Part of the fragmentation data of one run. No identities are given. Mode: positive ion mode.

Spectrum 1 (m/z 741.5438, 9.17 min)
# mz	int
159.116	0.047
184.073	0.214
381.296	1.000
382.302	0.419
383.304	0.050
385.241	0.050
558.483	0.070
578.525	0.049
599.511	0.099
601.510	0.057
603.532	0.106
605.544	0.086
682.476	0.060
683.466	0.070

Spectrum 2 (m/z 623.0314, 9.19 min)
# mz	int
136.066	0.241
141.023	0.219
184.072	0.255
189.018	0.219
264.265	0.781
310.314	0.226
381.284	0.219
381.375	0.263
541.035	0.234
558.153	0.288
604.597	0.416
620.353	0.299
621.457	0.288
623.032	1.000

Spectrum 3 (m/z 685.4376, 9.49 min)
# mz	int
109.102	0.108
115.074	0.117
117.092	0.122
184.071	0.111
203.128	0.126
212.240	0.122
223.097	0.130
266.182	0.117
277.135	0.109
301.170	0.108
328.196	0.124
371.219	0.117
540.719	0.120
685.435	1.000

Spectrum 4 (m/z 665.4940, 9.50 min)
# mz	int
168.075	0.188
211.098	0.180
260.868	0.190
264.269	0.272
353.225	0.183
464.260	0.180
495.265	0.438
496.267	0.346
523.468	0.207
524.479	0.264
551.330	0.373
607.388	0.224
663.472	0.231
665.501	1.000

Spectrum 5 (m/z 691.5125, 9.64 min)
# mz	int
184.073	0.073
353.231	0.126
354.228	0.065
409.253	0.067
483.373	0.068
505.348	0.082
536.474	0.061
547.477	0.109
549.487	0.077
550.494	0.082
552.509	0.077
688.489	0.107
689.495	0.154
691.512	1.000

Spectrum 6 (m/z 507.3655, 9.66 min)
# mz	int
111.079	0.094
135.077	0.100
150.132	0.092
155.072	0.094
184.071	0.082
195.095	0.207
241.051	0.085
251.122	0.084
313.281	0.162
321.125	0.095
385.326	0.092
504.278	0.085
505.344	0.143
507.364	1.000

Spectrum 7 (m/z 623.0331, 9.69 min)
# mz	int
250.918	0.226
252.268	0.228
264.268	0.547
282.276	0.309
287.948	0.183
311.955	0.190
393.972	0.221
415.960	0.228
477.991	0.327
540.007	0.831
540.997	0.251
558.022	0.257
619.424	0.192
623.034	1.000

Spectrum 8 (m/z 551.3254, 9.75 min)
# mz	int
97.105	0.134
107.083	0.122
125.903	0.122
202.107	0.140
209.075	0.122
264.269	0.872
265.270	0.170
282.282	0.174
371.211	0.124
411.183	0.124
411.382	0.164
431.302	0.191
534.519	0.209
551.328	1.000

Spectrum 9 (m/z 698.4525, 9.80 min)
# mz	int
87.044	0.660
120.968	0.160
164.008	0.166
184.071	0.281
200.122	0.256
203.127	0.168
229.143	0.298
258.163	0.239
261.169	0.298
280.266	0.166
561.487	0.885
695.467	0.168
696.476	0.185
698.447	1.000

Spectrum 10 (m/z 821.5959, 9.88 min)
# mz	int
115.074	0.139
165.114	0.134
182.129	0.148
184.073	0.893
194.995	0.118
247.054	0.118
509.169	0.118
577.520	0.159
605.587	0.121
651.478	0.118
676.623	0.155
762.497	0.164
819.561	0.121
821.594	1.000

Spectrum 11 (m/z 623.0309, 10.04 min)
# mz	int
184.074	0.095
264.269	1.000
265.270	0.188
282.279	0.114
283.289	0.119
352.941	0.121
393.969	0.379
413.983	0.095
475.990	0.189
477.997	0.198
540.009	0.317
620.452	0.101
621.462	0.117
623.033	0.178

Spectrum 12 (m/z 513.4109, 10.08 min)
# mz	int
55.051	0.118
97.105	0.106
136.056	0.114
157.101	0.116
252.113	0.140
256.263	0.132
258.270	0.114
262.862	0.130
379.796	0.128
415.823	0.126
467.331	0.112
469.312	0.138
511.377	0.140
513.410	1.000

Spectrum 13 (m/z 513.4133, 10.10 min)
# mz	int
127.878	0.060
135.131	0.065
178.165	0.073
205.101	0.057
256.258	0.106
284.265	0.052
306.808	0.055
336.805	0.053
341.303	0.052
345.167	0.058
352.316	0.062
398.025	0.063
412.313	0.052
513.411	1.000

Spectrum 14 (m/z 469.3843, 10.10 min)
# mz	int
79.055	0.144
115.076	0.138
185.152	0.140
211.147	0.151
229.996	0.149
255.092	0.108
265.268	0.127
275.152	0.110
283.133	0.119
410.313	0.113
466.412	0.134
467.359	0.155
467.508	0.123
469.384	1.000

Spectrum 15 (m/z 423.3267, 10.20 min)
# mz	int
95.879	0.060
148.975	0.063
156.079	0.048
184.074	0.055
198.083	0.048
204.053	0.049
208.186	0.053
226.226	0.055
237.184	0.064
266.179	0.067
310.157	0.059
377.237	0.049
407.293	0.111
423.327	1.000

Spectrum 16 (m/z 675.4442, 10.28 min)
# mz	int
99.080	0.216
117.094	0.160
157.121	0.242
177.120	0.263
206.141	0.191
235.159	0.165
264.264	0.216
535.470	1.000
536.475	0.275
537.482	0.195
672.491	0.249
673.447	0.259
673.497	0.574
673.617	0.160

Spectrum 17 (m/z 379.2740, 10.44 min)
# mz	int
105.075	0.096
109.101	0.129
124.111	0.094
128.019	0.110
129.047	0.096
170.076	0.090
182.081	0.090
183.085	0.094
195.087	0.087
210.101	0.090
211.083	0.135
264.269	0.109
322.212	0.090
379.272	1.000

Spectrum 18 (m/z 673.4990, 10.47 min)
# mz	int
87.043	0.156
156.138	0.154
175.160	0.142
197.082	0.154
204.126	0.140
252.229	0.140
333.220	0.161
335.217	0.268
391.242	0.182
535.481	0.301
617.595	0.163
657.631	0.142
671.493	0.273
673.503	1.000

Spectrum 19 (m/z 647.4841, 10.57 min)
# mz	int
124.111	0.068
206.894	0.072
262.252	0.240
264.267	1.000
265.270	0.355
280.261	0.069
282.277	0.213
335.218	0.177
391.239	0.111
420.254	0.080
633.635	0.071
645.471	0.348
645.536	0.113
647.486	0.339

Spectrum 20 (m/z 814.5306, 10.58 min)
# mz	int
87.042	0.434
177.109	0.256
184.073	1.000
203.125	0.766
229.146	0.335
261.170	0.358
287.186	0.557
319.213	0.294
795.143	0.285
810.614	0.351
811.598	0.329
812.073	0.266
812.555	0.383
814.530	0.291

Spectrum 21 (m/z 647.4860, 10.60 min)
# mz	int
149.137	0.111
252.269	0.161
262.251	0.130
263.258	0.149
264.270	1.000
265.270	0.243
282.277	0.323
283.288	0.203
335.217	0.128
495.337	0.106
591.517	0.105
645.471	0.469
645.609	0.114
647.480	0.523

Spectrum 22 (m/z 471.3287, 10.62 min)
# mz	int
87.043	0.135
184.074	0.128
189.106	0.128
198.058	0.118
316.222	0.137
319.305	0.130
329.173	0.132
336.808	0.148
342.211	0.111
393.355	0.114
427.288	0.109
443.138	0.114
469.385	0.109
471.327	1.000

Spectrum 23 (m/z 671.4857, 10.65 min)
# mz	int
196.038	0.141
244.184	0.125
291.150	0.117
333.207	0.303
334.212	0.139
339.279	0.190
390.238	0.139
503.377	0.137
531.445	0.111
545.360	0.123
617.591	0.119
644.485	0.121
669.438	0.135
671.484	1.000

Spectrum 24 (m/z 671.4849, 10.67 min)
# mz	int
87.041	0.119
162.998	0.115
187.156	0.117
203.128	0.115
259.208	0.104
280.234	0.107
293.299	0.100
311.292	0.102
333.205	0.170
367.238	0.117
648.431	0.105
669.423	0.149
669.930	0.109
671.487	1.000

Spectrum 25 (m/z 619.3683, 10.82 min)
# mz	int
110.101	0.199
137.139	0.209
195.134	0.206
263.252	0.213
264.269	1.000
307.181	0.216
339.246	0.247
374.447	0.250
415.980	0.297
455.993	0.196
540.007	0.480
540.071	0.209
559.512	0.216
619.372	0.767

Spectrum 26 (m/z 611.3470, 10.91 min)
# mz	int
154.140	0.141
202.002	0.147
263.202	0.349
282.278	0.417
283.256	0.147
308.294	0.175
313.181	1.000
314.180	0.195
315.194	0.222
539.480	0.156
553.390	0.680
554.392	0.395
556.412	0.136
609.343	0.302

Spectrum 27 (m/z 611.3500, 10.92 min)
# mz	int
139.076	0.108
282.278	0.113
292.903	0.117
299.305	0.115
313.182	0.885
314.185	0.170
315.179	0.225
334.296	0.104
339.239	0.112
553.390	1.000
554.390	0.556
554.862	0.124
608.606	0.120
609.335	0.510

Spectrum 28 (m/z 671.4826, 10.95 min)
# mz	int
81.068	0.150
143.083	0.145
313.184	0.173
333.242	0.188
334.208	0.229
335.222	0.148
389.229	0.158
405.231	0.221
475.389	0.163
553.388	0.476
554.398	0.160
555.390	0.249
669.472	0.298
671.481	1.000

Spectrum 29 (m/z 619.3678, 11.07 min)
# mz	int
96.052	0.186
147.014	0.177
264.268	0.493
265.276	0.263
282.274	0.211
283.284	0.191
313.183	0.252
451.339	0.169
515.409	0.180
540.009	0.235
559.519	0.175
572.822	0.175
616.581	0.244
619.365	1.000

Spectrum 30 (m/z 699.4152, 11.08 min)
# mz	int
97.105	0.141
107.089	0.134
117.087	0.159
184.073	0.873
200.862	0.150
311.288	0.212
348.175	0.164
441.314	0.138
490.363	0.173
569.315	0.157
580.990	0.161
615.981	0.134
686.743	0.173
699.414	1.000

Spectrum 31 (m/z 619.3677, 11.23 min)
# mz	int
150.142	0.230
180.868	0.209
264.268	0.507
312.921	0.247
393.962	0.223
455.984	0.186
477.988	0.199
515.305	0.196
558.022	0.267
573.362	0.220
603.700	0.199
616.523	0.189
616.717	0.257
619.365	1.000

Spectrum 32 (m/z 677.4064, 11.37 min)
# mz	int
121.102	0.182
276.264	0.154
282.274	0.162
317.275	0.154
327.231	0.187
339.190	0.156
365.339	0.159
495.273	0.145
536.542	0.198
577.512	0.212
674.511	0.151
675.514	0.187
675.660	0.154
677.406	1.000

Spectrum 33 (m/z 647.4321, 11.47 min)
# mz	int
115.072	0.175
249.173	0.161
262.253	0.175
264.230	0.193
264.267	1.000
265.266	0.169
282.276	0.661
337.268	0.148
380.308	0.161
392.255	0.169
616.519	0.243
631.620	0.169
645.464	0.167
647.436	0.272

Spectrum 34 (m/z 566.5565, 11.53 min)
# mz	int
240.139	0.144
262.250	0.134
264.267	1.000
265.269	0.334
281.307	0.140
282.279	0.871
299.300	0.228
310.310	0.433
311.314	0.312
312.323	0.125
327.335	0.211
399.180	0.129
517.321	0.140
564.507	0.129

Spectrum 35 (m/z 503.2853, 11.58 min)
# mz	int
162.996	0.141
184.887	0.111
213.070	0.137
277.105	0.143
341.208	0.133
399.234	0.178
400.231	0.120
411.248	0.109
457.279	0.350
500.474	0.115
501.343	0.109
501.386	0.302
501.510	0.115
503.285	1.000

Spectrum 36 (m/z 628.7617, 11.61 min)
# mz	int
87.039	0.610
117.090	0.748
127.115	0.653
157.127	0.642
175.137	0.779
186.135	1.000
200.119	0.631
213.191	0.674
317.209	0.895
319.224	0.884
389.251	0.600
393.812	0.769
409.770	0.674
422.866	0.758

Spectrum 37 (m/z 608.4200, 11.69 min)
# mz	int
135.121	0.070
146.034	0.089
183.134	0.058
233.230	0.086
264.269	0.072
310.314	0.078
333.145	0.056
336.331	0.062
432.391	0.074
476.378	0.060
528.511	0.091
543.236	0.080
605.473	0.073
608.419	1.000

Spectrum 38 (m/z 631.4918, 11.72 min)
# mz	int
216.925	0.103
313.269	0.123
319.224	0.150
389.045	0.104
418.255	0.126
474.312	0.474
475.318	0.138
530.376	0.360
531.389	0.123
532.377	0.103
586.438	0.354
587.431	0.213
593.006	0.106
631.485	1.000

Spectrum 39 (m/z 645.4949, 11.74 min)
# mz	int
107.086	0.112
227.194	0.140
262.246	0.116
264.267	0.612
309.827	0.128
344.774	0.151
346.266	0.116
363.249	0.137
368.396	0.126
416.983	0.121
419.247	0.149
587.211	0.146
587.553	0.186
608.418	1.000

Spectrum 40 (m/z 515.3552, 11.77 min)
# mz	int
121.102	0.162
151.068	0.146
226.892	0.189
256.264	0.124
283.261	0.141
288.199	0.121
289.781	0.126
353.234	0.131
365.796	0.141
390.796	0.124
453.380	0.131
469.317	0.172
470.318	0.116
515.355	1.000

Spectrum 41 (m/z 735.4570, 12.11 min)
# mz	int
107.091	0.125
125.001	0.304
164.004	0.132
184.071	1.000
185.081	0.136
203.001	0.134
366.287	0.148
392.306	0.168
484.399	0.143
575.502	0.192
597.477	0.136
610.085	0.128
731.537	0.136
735.453	0.606

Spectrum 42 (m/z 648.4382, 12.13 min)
# mz	int
117.089	0.160
133.082	0.145
157.102	0.163
186.125	0.165
258.152	0.178
264.269	1.000
265.269	0.149
282.280	0.383
302.215	0.165
314.985	0.176
390.250	0.143
631.635	0.185
632.623	0.147
646.622	0.149

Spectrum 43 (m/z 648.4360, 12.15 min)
# mz	int
86.869	0.166
175.128	0.265
186.125	0.207
215.141	0.171
229.137	0.171
264.269	1.000
264.312	0.209
265.272	0.574
282.280	0.411
380.307	0.184
477.288	0.166
630.630	0.176
631.609	0.245
632.620	0.316

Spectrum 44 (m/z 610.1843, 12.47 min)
# mz	int
147.062	0.155
149.042	0.322
221.081	0.176
239.092	0.822
240.095	0.213
285.007	0.451
286.010	0.255
290.259	0.153
299.063	0.558
346.978	0.188
355.069	1.000
356.071	0.579
357.067	0.213
358.074	0.160

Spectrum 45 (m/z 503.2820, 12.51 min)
# mz	int
82.944	0.176
119.088	0.136
140.051	0.139
207.103	0.205
226.857	0.176
387.288	0.176
399.264	0.131
400.249	0.235
457.272	0.248
457.952	0.181
474.147	0.128
500.198	0.131
501.411	0.147
503.280	1.000

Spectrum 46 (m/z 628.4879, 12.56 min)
# mz	int
97.105	0.096
157.124	0.079
232.960	0.077
243.297	0.067
297.267	0.062
311.295	0.090
331.246	0.066
458.427	0.081
512.835	0.062
560.146	0.072
560.501	1.000
561.504	0.497
562.500	0.182
626.435	0.066

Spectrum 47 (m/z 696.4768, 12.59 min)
# mz	int
87.044	0.144
99.080	0.129
165.132	0.138
184.131	0.147
200.125	0.172
203.123	0.131
221.195	0.144
309.282	0.125
400.822	0.127
560.500	1.000
561.511	0.271
629.505	0.131
634.582	0.136
654.394	0.131

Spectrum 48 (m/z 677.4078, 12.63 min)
# mz	int
111.012	0.158
158.973	0.182
185.997	0.150
264.270	0.208
277.250	0.187
292.296	0.216
310.192	0.145
535.492	0.174
553.406	0.155
560.507	0.274
673.643	0.171
674.646	0.161
675.608	0.192
677.409	1.000

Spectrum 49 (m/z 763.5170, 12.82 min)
# mz	int
46.019	0.133
100.115	0.112
101.071	1.000
102.069	0.106
108.969	0.102
157.118	0.104
177.131	0.112
184.073	0.522
185.072	0.102
349.266	0.120
461.278	0.125
538.399	0.163
692.453	0.106
760.473	0.133

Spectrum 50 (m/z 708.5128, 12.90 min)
# mz	int
184.071	0.062
439.206	0.081
475.286	0.060
495.267	0.632
496.268	0.222
551.330	1.000
552.333	0.328
553.334	0.145
607.392	0.924
608.394	0.356
609.402	0.085
663.455	0.946
664.458	0.500
665.466	0.107

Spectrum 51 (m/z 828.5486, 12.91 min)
# mz	int
148.093	0.107
162.094	0.083
163.121	0.092
164.120	0.088
164.824	0.085
165.111	0.213
166.099	1.000
167.100	0.231
168.148	0.107
247.254	0.097
306.019	0.100
359.027	0.088
607.373	0.085
701.424	0.112

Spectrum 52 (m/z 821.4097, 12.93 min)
# mz	int
156.114	0.118
158.115	0.170
181.087	0.139
221.137	0.139
252.963	0.123
325.214	0.144
401.244	0.154
537.385	0.121
657.352	0.126
672.318	0.152
685.255	0.136
685.433	1.000
686.433	0.743
689.331	0.136

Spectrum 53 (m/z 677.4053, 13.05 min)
# mz	int
167.105	0.084
229.201	0.093
439.205	0.198
495.267	0.969
496.262	0.205
537.397	0.122
551.329	1.000
552.339	0.212
607.390	0.940
608.386	0.312
663.451	0.658
664.456	0.182
665.479	0.096
677.407	0.398

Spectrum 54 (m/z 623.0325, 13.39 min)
# mz	int
308.028	0.159
331.948	0.177
352.943	0.162
360.931	0.148
442.790	0.153
455.994	0.198
464.255	0.177
476.001	0.326
477.985	0.429
540.009	1.000
541.011	0.191
557.130	0.186
558.024	0.283
623.032	0.860

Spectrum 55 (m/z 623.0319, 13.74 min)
# mz	int
296.095	0.166
309.955	0.159
331.953	0.195
353.961	0.182
393.966	0.294
415.967	0.180
455.981	0.373
475.993	0.402
477.985	0.188
478.986	0.157
540.005	0.805
541.015	0.307
558.018	0.277
623.030	1.000

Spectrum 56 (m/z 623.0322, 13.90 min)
# mz	int
204.971	0.198
247.935	0.175
289.946	0.190
329.955	0.188
353.959	0.216
393.973	0.246
457.994	0.244
475.995	0.200
477.987	0.556
540.009	0.862
540.067	0.187
541.007	0.323
558.022	0.325
623.032	1.000

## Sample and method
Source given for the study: Homo sapiens
Mass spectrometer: maXis
Preparation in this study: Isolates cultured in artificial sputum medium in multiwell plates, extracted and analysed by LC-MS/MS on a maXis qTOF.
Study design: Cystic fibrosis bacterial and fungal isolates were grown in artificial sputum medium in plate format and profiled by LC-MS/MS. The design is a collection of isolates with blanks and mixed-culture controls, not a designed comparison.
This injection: material: culture; medium: artificial sputum medium
Project: CF Strains ASM Media
